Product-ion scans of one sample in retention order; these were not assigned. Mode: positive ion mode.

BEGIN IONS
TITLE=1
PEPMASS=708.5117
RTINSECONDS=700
65.943 4
128.149 4
172.118 4
184.070 12
186.079 6
214.087 4
254.289 5
264.317 4
289.175 4
312.326 4
335.254 4
435.965 4
439.205 10
495.264 64
496.271 11
517.540 4
551.329 96
551.412 5
552.332 43
553.334 9
607.391 100
607.479 7
608.391 36
608.472 5
609.392 13
663.452 79
664.456 54
665.455 15
END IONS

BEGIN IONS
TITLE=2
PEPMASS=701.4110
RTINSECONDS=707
107.097 11
119.083 13
124.998 11
164.147 10
183.205 11
184.075 65
184.102 10
205.200 11
227.127 10
255.102 10
279.154 10
283.260 11
284.292 12
337.281 11
337.307 10
341.302 13
360.159 11
366.887 13
429.256 11
447.286 9
456.345 13
460.542 10
496.390 10
551.344 12
561.527 15
562.542 18
563.522 11
601.531 12
603.541 14
605.546 20
606.551 12
607.395 16
635.380 11
663.456 13
699.663 10
701.411 100
END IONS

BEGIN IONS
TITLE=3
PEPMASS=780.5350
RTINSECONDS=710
96.083 6
113.965 5
116.074 14
118.084 31
118.111 6
119.091 7
123.092 13
146.982 12
160.031 6
184.073 51
185.074 10
187.084 5
223.065 6
286.148 5
381.299 5
495.263 35
496.268 10
497.276 5
551.328 57
551.442 7
552.332 20
552.447 5
597.490 10
597.535 5
607.390 70
607.527 5
608.395 30
609.398 8
637.545 7
663.454 100
664.325 5
664.454 53
665.464 11
721.489 13
722.493 13
724.500 7
END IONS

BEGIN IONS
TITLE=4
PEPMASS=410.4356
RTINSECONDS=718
85.035 28
86.101 56
95.084 100
98.094 45
111.116 50
123.118 46
141.162 40
182.197 37
183.172 30
184.070 89
202.019 32
203.957 33
206.080 30
210.215 36
216.104 44
228.225 37
229.165 37
229.228 39
250.250 30
255.056 43
261.178 30
264.268 35
280.297 48
294.315 39
295.154 28
312.327 87
313.330 38
321.287 46
329.167 31
333.277 26
337.138 33
344.311 27
350.349 40
366.314 43
394.298 39
407.299 58
END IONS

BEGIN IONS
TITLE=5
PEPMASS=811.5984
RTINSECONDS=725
93.042 6
96.061 5
146.980 11
147.118 5
148.087 14
150.101 7
150.131 7
151.084 10
151.107 5
152.083 10
153.060 5
153.102 5
153.132 5
175.146 5
184.073 100
185.072 8
208.014 5
227.198 6
264.268 5
355.252 7
391.816 5
415.042 5
472.277 6
503.857 5
535.294 5
551.330 7
603.538 9
609.576 5
618.596 5
625.527 8
627.537 7
631.632 5
749.520 5
808.592 5
809.579 10
811.600 6
END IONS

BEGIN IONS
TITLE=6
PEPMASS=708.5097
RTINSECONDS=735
85.097 9
102.132 12
108.935 8
109.099 10
110.042 9
133.089 21
142.941 10
184.071 15
239.144 9
293.214 10
341.304 9
353.191 9
424.363 9
439.219 11
440.225 9
461.257 9
469.310 9
494.375 9
495.264 41
495.358 12
496.265 29
535.317 10
547.583 9
551.329 51
552.330 54
552.422 9
553.332 14
563.543 11
566.551 10
607.391 100
608.394 42
609.398 19
663.453 84
664.454 39
666.459 13
706.461 11
END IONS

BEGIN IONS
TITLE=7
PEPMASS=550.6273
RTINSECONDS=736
97.097 15
101.068 14
111.082 16
130.157 12
131.061 15
139.075 33
146.093 14
149.138 13
151.151 13
227.204 12
252.268 30
254.249 14
254.291 14
264.272 25
265.256 18
268.274 19
270.273 16
270.318 35
271.317 17
303.293 14
310.663 12
317.316 13
335.224 12
383.296 11
431.427 12
445.391 19
507.450 16
509.546 52
531.543 11
532.258 13
534.556 86
535.552 16
547.444 12
548.402 12
548.566 12
550.625 100
END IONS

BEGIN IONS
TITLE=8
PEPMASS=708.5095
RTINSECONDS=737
101.070 12
132.104 11
139.150 12
153.065 11
165.089 10
173.152 10
184.070 17
201.125 10
223.139 11
231.128 12
264.275 10
281.186 9
300.265 11
323.226 10
331.233 11
411.494 10
439.203 15
480.438 11
482.392 13
495.265 51
528.203 10
551.328 45
552.331 12
553.329 16
566.570 9
597.631 10
605.534 11
607.391 100
608.392 13
609.409 11
643.426 9
643.514 10
663.452 49
664.458 42
666.482 9
706.594 12
END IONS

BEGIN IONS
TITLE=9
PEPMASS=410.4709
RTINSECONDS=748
77.038 11
85.062 7
95.086 8
106.062 8
115.073 7
121.103 11
128.066 7
131.089 10
134.078 9
141.063 8
151.107 7
151.143 9
154.031 8
158.168 10
180.180 9
207.103 6
213.119 12
219.186 8
229.234 9
233.194 7
253.127 12
256.262 8
269.138 7
269.216 10
291.244 9
313.258 8
317.193 7
325.223 7
354.212 8
356.205 8
371.994 7
377.354 8
391.375 7
408.379 9
408.425 7
410.471 100
END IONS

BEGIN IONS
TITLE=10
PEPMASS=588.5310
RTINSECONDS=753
80.053 11
99.115 12
100.087 12
109.101 10
121.078 12
139.086 14
140.092 12
176.118 11
176.984 13
180.108 10
193.118 9
194.100 11
205.131 10
221.136 10
268.268 9
287.329 12
348.306 14
363.164 9
366.946 9
371.162 12
452.369 13
454.503 11
473.868 9
508.566 11
532.409 9
542.307 11
546.481 12
548.444 11
571.573 9
573.437 14
585.523 10
585.565 10
585.616 9
586.522 11
586.551 19
588.527 100
END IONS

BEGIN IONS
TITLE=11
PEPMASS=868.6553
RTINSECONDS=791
95.121 6
101.072 6
109.103 6
124.998 7
132.106 5
133.086 4
175.030 5
183.854 5
184.074 100
208.000 10
239.126 5
265.246 5
267.257 5
273.072 6
298.989 5
466.791 4
550.351 5
599.509 5
605.553 8
606.555 6
611.232 5
682.611 5
685.657 5
709.613 4
737.070 6
782.574 5
783.563 5
799.546 5
810.600 45
810.729 5
811.599 22
812.607 9
812.652 10
814.622 6
865.679 9
866.620 5
END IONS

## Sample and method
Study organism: Homo sapiens
Instrument: maXis
Study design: Co-cultures of cystic fibrosis sputum samples with fermented food samples were grown in the WinCF system. Designs include fermented foods alone, sputum alone, sputum with food, and fermented foods at varying pH.
Food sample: FF6
Material: fermented food
Title: CF Sputum vs. Food
Accession: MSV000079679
